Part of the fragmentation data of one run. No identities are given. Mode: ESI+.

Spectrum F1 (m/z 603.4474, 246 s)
(59.0633, 12)|(149.0742, 3)|(261.1216, 2)|(312.2959, 3)|(338.3103, 16)|(391.2857, 9)|
(415.3352, 100)|(445.0281, 5)|(488.4137, 13)|(506.4227, 12)|(527.3311, 4)|(527.3881, 53)|
(527.4300, 2)|(545.2087, 3)|(545.3564, 9)|(545.3992, 26)|(603.4496, 87)

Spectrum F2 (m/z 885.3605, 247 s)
(184.0721, 4)|(338.3067, 8)|(391.2808, 3)|(415.3359, 41)|(471.2769, 2)|(482.9682, 2)|
(506.4229, 5)|(527.3909, 23)|(527.4249, 4)|(545.1611, 3)|(545.3987, 19)|(545.4374, 4)|
(603.0363, 2)|(603.3655, 4)|(603.4521, 78)|(603.5275, 5)|(603.5616, 4)|(625.5228, 2)|
(649.2084, 4)|(689.2151, 4)|(767.2906, 8)|(767.3153, 3)|(807.3069, 4)|(825.1172, 2)|
(867.6099, 2)|(885.3717, 100)

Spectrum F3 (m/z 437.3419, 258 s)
(59.0640, 8)|(184.0708, 3)|(219.0490, 3)|(377.2728, 96)|(378.2767, 5)|(395.2877, 25)|
(437.3409, 100)

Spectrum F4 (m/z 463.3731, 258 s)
(59.0626, 2)|(139.0753, 10)|(195.0368, 4)|(269.1465, 5)|(319.2995, 4)|(319.3218, 2)|
(347.3279, 6)|(362.2980, 3)|(377.1856, 2)|(377.2735, 72)|(378.2761, 4)|(380.3085, 7)|
(381.2697, 8)|(395.2820, 11)|(398.3245, 3)|(403.3515, 5)|(417.3754, 7)|(419.3915, 3)|
(420.3431, 3)|(427.3627, 2)|(430.0866, 2)|(435.3141, 3)|(437.2481, 9)|(437.2920, 3)|
(437.3369, 70)|(445.3264, 3)|(445.3714, 23)|(463.3793, 100)

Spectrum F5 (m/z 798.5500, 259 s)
(184.0728, 89)|(377.2721, 4)|(437.3392, 3)|(445.3671, 4)|(463.3793, 20)|(639.5026, 7)|
(657.5085, 5)|(738.5884, 2)|(780.5549, 100)|(796.0323, 3)

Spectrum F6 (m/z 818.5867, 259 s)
(184.0730, 19)|(635.4630, 1)|(759.4624, 1)|(760.5823, 1)|(780.5561, 8)|(798.5637, 33)|
(800.5812, 23)|(815.9965, 1)|(818.5928, 100)

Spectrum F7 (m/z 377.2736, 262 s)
(153.0226, 1)|(199.0635, 1)|(209.0685, 1)|(256.9643, 12)|(274.9701, 7)|(274.9998, 2)|
(377.2711, 100)

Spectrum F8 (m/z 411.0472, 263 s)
(217.0178, 100)|(377.2728, 15)|(395.2830, 4)|(411.0474, 12)

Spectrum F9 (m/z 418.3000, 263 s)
(217.0173, 100)|(377.2715, 79)|(395.2822, 12)|(411.0443, 20)

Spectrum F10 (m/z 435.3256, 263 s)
(184.0778, 3)|(217.0170, 26)|(377.2718, 100)|(395.2829, 17)|(411.0488, 9)|(418.2232, 2)|
(418.2987, 5)|(418.3896, 2)

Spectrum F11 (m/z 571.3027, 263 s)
(148.8876, 2)|(184.0725, 3)|(195.0341, 4)|(217.0179, 13)|(232.9809, 7)|(250.9943, 9)|
(269.0022, 6)|(372.2413, 4)|(377.2309, 3)|(377.2717, 100)|(393.0052, 5)|(394.2688, 4)|
(395.2813, 14)|(395.3001, 2)|(409.3002, 3)|(411.0466, 10)|(418.2678, 3)|(435.2375, 7)|
(435.2831, 3)|(435.3218, 4)|(435.3505, 2)|(435.3832, 5)|(437.3323, 10)|(453.3494, 4)|
(511.1300, 2)|(571.3024, 82)

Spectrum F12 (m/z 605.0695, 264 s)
(217.0172, 100)|(250.9904, 2)|(269.0034, 8)|(377.2721, 33)|(393.0164, 2)|(395.2870, 8)|
(411.0460, 81)|(429.0468, 9)|(435.2295, 2)|(435.3432, 8)|(437.3258, 4)|(484.9451, 3)|
(498.1480, 5)|(554.4496, 3)|(571.1766, 5)|(571.2477, 3)|(571.2999, 70)|(571.3751, 3)|
(571.4656, 4)|(587.0494, 23)

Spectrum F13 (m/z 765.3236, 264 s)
(146.8771, 3)|(217.0179, 100)|(269.0059, 6)|(324.9178, 3)|(342.9276, 5)|(344.9545, 5)|
(360.9280, 2)|(377.2698, 24)|(393.0345, 2)|(395.2883, 6)|(411.0459, 91)|(427.0120, 41)|
(429.0460, 24)|(432.9874, 2)|(435.3454, 2)|(437.3300, 3)|(445.0187, 53)|(524.9738, 3)|
(571.1706, 14)|(571.3035, 51)|(587.0562, 26)|(593.5397, 4)|(605.0015, 2)|(605.0685, 31)|
(624.5069, 4)|(765.3305, 94)

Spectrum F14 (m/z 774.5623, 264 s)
(184.0728, 31)|(185.0753, 2)|(217.0171, 2)|(411.0462, 3)|(427.0125, 2)|(445.0214, 6)|
(571.2949, 1)|(571.3131, 1)|(605.0604, 2)|(756.5526, 63)|(765.3323, 10)|(765.5239, 2)|
(774.5594, 100)

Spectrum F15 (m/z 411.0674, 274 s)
(217.0173, 100)|(304.3100, 4)|(322.3189, 7)|(339.3454, 46)

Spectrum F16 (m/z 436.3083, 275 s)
(149.0218, 2)|(217.0186, 84)|(269.0036, 2)|(311.0186, 2)|(339.3464, 9)|(374.2733, 4)|
(376.2894, 29)|(392.2822, 4)|(394.3014, 49)|(411.0499, 21)|(411.3549, 2)|(419.3843, 4)|
(436.3117, 100)

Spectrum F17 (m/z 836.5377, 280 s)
(184.0731, 8)|(337.2745, 26)|(361.2757, 3)|(385.2736, 16)|(772.5505, 100)|(801.5068, 6)|
(819.5215, 8)|(836.5416, 24)

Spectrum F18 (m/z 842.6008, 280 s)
(184.0728, 15)|(337.2751, 9)|(361.2756, 1)|(385.2748, 7)|(458.2386, 1)|(505.2307, 1)|
(506.2335, 1)|(648.1663, 1)|(651.5432, 1)|(653.4678, 1)|(702.4675, 1)|(742.5030, 1)|
(772.5487, 11)|(777.4547, 1)|(783.4963, 1)|(784.5521, 1)|(801.5081, 4)|(806.5705, 1)|
(819.5201, 3)|(824.5820, 12)|(836.5380, 14)|(839.9166, 1)|(842.5914, 100)

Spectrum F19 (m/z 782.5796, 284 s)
(184.0731, 51)|(299.0616, 3)|(355.0702, 9)|(359.0277, 6)|(371.0998, 8)|(375.2578, 3)|
(429.0874, 9)|(445.1167, 5)|(619.1823, 4)|(623.5059, 3)|(641.5148, 12)|(679.3654, 100)|
(702.2147, 16)|(702.3949, 2)|(702.5345, 2)|(746.5110, 2)|(764.5222, 9)

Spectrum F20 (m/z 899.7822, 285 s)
(184.0743, 3)|(385.2733, 6)|(601.5162, 2)|(602.5228, 4)|(618.1839, 6)|(671.5011, 100)|
(782.5697, 4)|(798.5690, 3)|(812.2084, 9)|(812.5490, 6)|(856.5096, 95)|(899.7880, 16)

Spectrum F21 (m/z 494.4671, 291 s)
(59.0633, 76)|(167.0695, 23)|(189.1283, 6)|(305.2522, 16)|(314.9869, 8)|(337.3419, 24)|
(375.3188, 9)|(403.3587, 36)|(417.3355, 14)|(435.3503, 46)|(459.4153, 5)|(463.3767, 100)|
(463.3944, 14)|(480.2557, 10)|(480.2849, 15)|(480.3973, 24)|(480.4229, 34)|(494.4642, 75)

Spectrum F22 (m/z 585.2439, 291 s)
(195.0327, 32)|(205.0870, 7)|(211.2068, 17)|(335.3375, 20)|(351.3240, 7)|(361.2739, 7)|
(373.3459, 23)|(375.3263, 59)|(389.3397, 25)|(391.3268, 10)|(391.3570, 20)|(399.3194, 7)|
(403.3586, 32)|(407.3487, 45)|(417.3373, 17)|(435.3448, 100)|(435.3857, 30)|(445.3690, 11)|
(463.3769, 70)|(494.4051, 21)|(494.4415, 18)|(494.4657, 14)|(494.4836, 30)|(495.3625, 17)|
(512.3875, 56)|(512.4158, 8)|(524.9760, 13)|(585.2383, 82)

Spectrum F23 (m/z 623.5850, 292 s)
(59.0629, 33)|(195.0357, 12)|(286.2496, 38)|(337.2781, 6)|(373.3481, 8)|(375.3076, 5)|
(375.3271, 24)|(379.3632, 7)|(389.3391, 14)|(391.3532, 16)|(399.3264, 5)|(407.3511, 10)|
(407.3644, 13)|(417.3341, 21)|(434.0225, 4)|(435.3511, 27)|(449.3636, 18)|(463.3818, 12)|
(494.4721, 23)|(495.3808, 23)|(512.3974, 9)|(512.4717, 9)|(547.5297, 17)|(568.2148, 5)|
(585.1957, 5)|(585.2433, 49)|(585.5330, 7)|(623.5842, 100)

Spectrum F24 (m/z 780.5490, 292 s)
(184.0725, 29)|(286.2468, 10)|(337.2712, 2)|(379.3582, 2)|(391.3751, 2)|(403.3575, 2)|
(407.3552, 6)|(417.3288, 2)|(435.3457, 7)|(463.3762, 4)|(494.4716, 4)|(495.3922, 2)|
(512.4012, 9)|(523.2485, 2)|(524.9741, 3)|(547.5257, 3)|(585.2430, 10)|(585.4790, 3)|
(597.4835, 3)|(621.4866, 4)|(623.4476, 4)|(623.4601, 2)|(623.5030, 25)|(623.5895, 31)|
(639.5068, 2)|(721.4855, 4)|(762.5090, 2)|(780.5475, 100)

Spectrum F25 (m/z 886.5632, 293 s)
(361.2740, 9)|(385.2744, 32)|(387.2902, 31)|(647.5046, 100)|(656.1765, 4)|(822.5619, 4)|
(832.1884, 14)|(832.5114, 83)|(851.5165, 3)|(869.5341, 9)|(886.5624, 14)

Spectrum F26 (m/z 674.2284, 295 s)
(415.3573, 11)|(557.1641, 6)|(614.1823, 22)|(616.1762, 100)|(674.2300, 19)

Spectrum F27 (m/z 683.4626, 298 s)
(59.0634, 4)|(289.2879, 5)|(291.2273, 2)|(307.3014, 8)|(333.2451, 2)|(385.3497, 6)|
(391.3243, 2)|(399.3610, 5)|(403.3608, 6)|(409.3521, 2)|(417.3734, 14)|(427.3578, 7)|
(428.3674, 2)|(445.3680, 100)|(623.1841, 3)|(683.4632, 56)

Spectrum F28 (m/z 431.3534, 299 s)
(116.9678, 3)|(167.0691, 10)|(195.0347, 67)|(237.0820, 100)|(413.3400, 3)|(431.3521, 45)

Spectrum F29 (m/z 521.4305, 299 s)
(59.0632, 41)|(167.0693, 6)|(195.0353, 72)|(237.0817, 100)|(383.1949, 2)|(429.9858, 4)|
(431.1132, 10)|(431.2597, 2)|(431.3523, 82)|(431.3932, 2)|(521.4303, 76)

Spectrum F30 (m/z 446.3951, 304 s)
(139.0746, 9)|(140.0766, 3)|(163.1486, 3)|(165.0560, 2)|(165.0891, 3)|(193.0858, 3)|
(194.0897, 2)|(222.1150, 2)|(289.2837, 2)|(290.2929, 5)|(307.2997, 3)|(308.3051, 5)|
(339.2891, 30)|(367.3315, 4)|(385.2263, 3)|(385.2738, 100)|(385.3445, 8)|(418.3747, 4)|
(428.3882, 39)

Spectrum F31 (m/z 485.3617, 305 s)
(59.0646, 2)|(161.1293, 2)|(166.0935, 3)|(175.1071, 2)|(203.1340, 2)|(221.1167, 2)|
(290.2931, 6)|(307.2913, 3)|(308.3010, 7)|(339.2901, 25)|(367.3372, 4)|(385.2739, 63)|
(385.3461, 6)|(400.3634, 4)|(410.3577, 3)|(418.3732, 8)|(427.0113, 8)|(428.3885, 70)|
(445.0224, 6)|(446.3157, 5)|(446.3700, 100)|(446.4368, 3)|(485.3593, 82)

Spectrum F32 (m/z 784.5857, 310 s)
(184.0734, 31)|(558.1691, 1)|(599.5052, 7)|(608.4665, 4)|(615.1896, 4)|(616.1793, 5)|
(617.1805, 20)|(623.5053, 15)|(643.4692, 4)|(643.5322, 2)|(675.2241, 4)|(675.5434, 71)|
(766.5534, 2)|(784.5775, 100)

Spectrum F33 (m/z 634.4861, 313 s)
(104.1073, 1)|(184.0730, 11)|(499.1512, 2)|(557.1548, 1)|(572.1824, 2)|(574.3150, 1)|
(616.1699, 1)|(616.4705, 7)|(617.1802, 6)|(634.4807, 100)

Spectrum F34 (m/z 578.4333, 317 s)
(59.0630, 30)|(195.0340, 1)|(560.5073, 1)|(576.6053, 1)|(578.4362, 100)

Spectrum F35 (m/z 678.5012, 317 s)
(184.0729, 36)|(484.1198, 3)|(559.1680, 1)|(578.4345, 17)|(578.5215, 1)|(617.1810, 3)|
(618.1829, 22)|(620.1711, 1)|(678.5073, 100)

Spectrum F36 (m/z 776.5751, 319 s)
(184.0724, 17)|(540.4720, 12)|(575.5040, 100)|(593.4512, 2)|(619.4777, 5)|(664.4694, 17)|
(702.5599, 2)|(717.4490, 3)|(723.5426, 57)|(760.5131, 57)|(760.5806, 26)|(776.5769, 55)

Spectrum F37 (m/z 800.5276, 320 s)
(184.0725, 42)|(313.2749, 6)|(341.3031, 4)|(575.5020, 4)|(599.5045, 72)|(617.4548, 6)|
(641.5135, 11)|(723.5422, 3)|(741.4476, 6)|(776.5742, 6)|(782.5352, 9)|(784.5294, 100)|
(798.0392, 3)

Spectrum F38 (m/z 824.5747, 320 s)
(184.0721, 14)|(575.5001, 1)|(599.5065, 2)|(624.4968, 1)|(625.5159, 1)|(630.1869, 1)|
(637.4822, 2)|(639.5244, 1)|(641.5079, 1)|(651.5370, 2)|(665.5141, 1)|(761.4719, 5)|
(765.4951, 1)|(766.5345, 1)|(782.5308, 1)|(798.0615, 1)|(800.5801, 28)|(806.5626, 5)|
(820.4460, 2)|(820.5450, 43)|(820.7400, 1)|(824.5794, 100)

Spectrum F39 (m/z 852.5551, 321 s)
(184.0722, 15)|(575.5008, 5)|(616.1760, 10)|(649.5192, 100)|(669.4801, 2)|(824.5800, 14)|
(834.1893, 3)|(834.5253, 84)|(852.5541, 93)

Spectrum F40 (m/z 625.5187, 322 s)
(195.0351, 6)|(203.1779, 1)|(237.0815, 1)|(314.2752, 1)|(339.2896, 9)|(340.3579, 19)|
(601.5157, 40)|(625.5196, 100)

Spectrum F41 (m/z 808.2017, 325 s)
(184.0716, 9)|(599.5041, 2)|(614.1798, 42)|(623.5029, 12)|(641.5131, 15)|(711.4883, 3)|
(782.5591, 100)|(808.2085, 42)

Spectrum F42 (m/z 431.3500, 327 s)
(149.0963, 8)|(151.0749, 10)|(163.1117, 15)|(164.1148, 7)|(165.0906, 76)|(166.0936, 38)|
(167.0699, 38)|(167.0969, 14)|(175.1117, 6)|(177.0909, 14)|(179.1036, 6)|(187.1113, 5)|
(191.1070, 14)|(192.1091, 7)|(193.0851, 5)|(195.0355, 60)|(201.1286, 5)|(203.1068, 7)|
(205.1220, 15)|(206.1270, 6)|(207.1026, 7)|(219.1365, 7)|(237.0832, 89)|(401.3443, 5)|
(403.3529, 8)|(411.3625, 5)|(413.3523, 11)|(429.3748, 100)

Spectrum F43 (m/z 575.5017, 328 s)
(428.3639, 1)|(429.0482, 1)|(469.3662, 41)|(489.4060, 20)|(575.5062, 100)

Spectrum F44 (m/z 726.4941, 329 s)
(184.0727, 18)|(689.5592, 100)|(716.5249, 11)|(726.5050, 10)

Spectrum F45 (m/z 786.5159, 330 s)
(184.0730, 18)|(601.5190, 32)|(645.4866, 46)|(689.5588, 3)|(778.5383, 100)|(786.5129, 70)

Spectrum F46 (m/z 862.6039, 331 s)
(184.0727, 13)|(632.1726, 2)|(643.4692, 12)|(767.4662, 9)|(804.5550, 100)|(808.5855, 5)|
(826.2043, 2)|(826.5386, 60)|(862.6062, 26)

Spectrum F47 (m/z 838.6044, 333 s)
(184.0727, 15)|(619.4709, 7)|(653.5461, 6)|(743.4633, 8)|(780.5547, 100)|(802.5383, 63)|
(838.5990, 32)

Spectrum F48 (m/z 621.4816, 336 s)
(146.8725, 14)|(147.1124, 5)|(148.8911, 19)|(163.1112, 8)|(201.1640, 6)|(212.0346, 17)|
(227.1814, 35)|(250.9950, 13)|(293.2339, 54)|(311.2326, 28)|(324.9070, 7)|(337.2728, 7)|
(342.9190, 59)|(426.9986, 25)|(427.0165, 21)|(427.0416, 16)|(445.0327, 34)|(522.2639, 100)|
(522.3572, 91)|(522.4910, 9)|(603.0325, 78)

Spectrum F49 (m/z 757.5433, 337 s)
(155.0097, 1)|(184.0720, 23)|(185.0758, 7)|(186.0768, 5)|(195.0324, 1)|(201.1610, 1)|
(212.0309, 1)|(250.9943, 3)|(268.9991, 1)|(311.2347, 2)|(337.2726, 2)|(339.2895, 4)|
(342.9232, 3)|(360.9196, 1)|(427.0008, 2)|(445.0251, 9)|(465.2346, 1)|(522.2202, 1)|
(522.2540, 4)|(522.3443, 1)|(603.0375, 4)|(603.4642, 1)|(621.0375, 4)|(621.0629, 3)|
(621.0989, 1)|(621.3416, 1)|(621.4860, 26)|(757.5464, 100)

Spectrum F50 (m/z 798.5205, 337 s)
(184.0728, 6)|(327.2900, 6)|(571.4695, 2)|(591.5286, 3)|(593.4547, 16)|(613.5198, 66)|
(621.4896, 13)|(717.4465, 14)|(762.5110, 12)|(776.5222, 100)

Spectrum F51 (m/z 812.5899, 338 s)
(184.0728, 28)|(327.2888, 3)|(593.4528, 2)|(613.5204, 39)|(616.1771, 3)|(617.1778, 9)|
(618.1819, 40)|(626.5196, 3)|(627.5322, 47)|(671.5048, 12)|(717.4434, 2)|(754.5400, 100)|
(776.5229, 17)|(798.5454, 54)

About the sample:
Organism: Rattus norvegicus
Preparation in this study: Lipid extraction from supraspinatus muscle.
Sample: setting: right shoulder; health: rotator cuff tear; time: 60 days after surgery; material: supraspinatus muscle
Dataset: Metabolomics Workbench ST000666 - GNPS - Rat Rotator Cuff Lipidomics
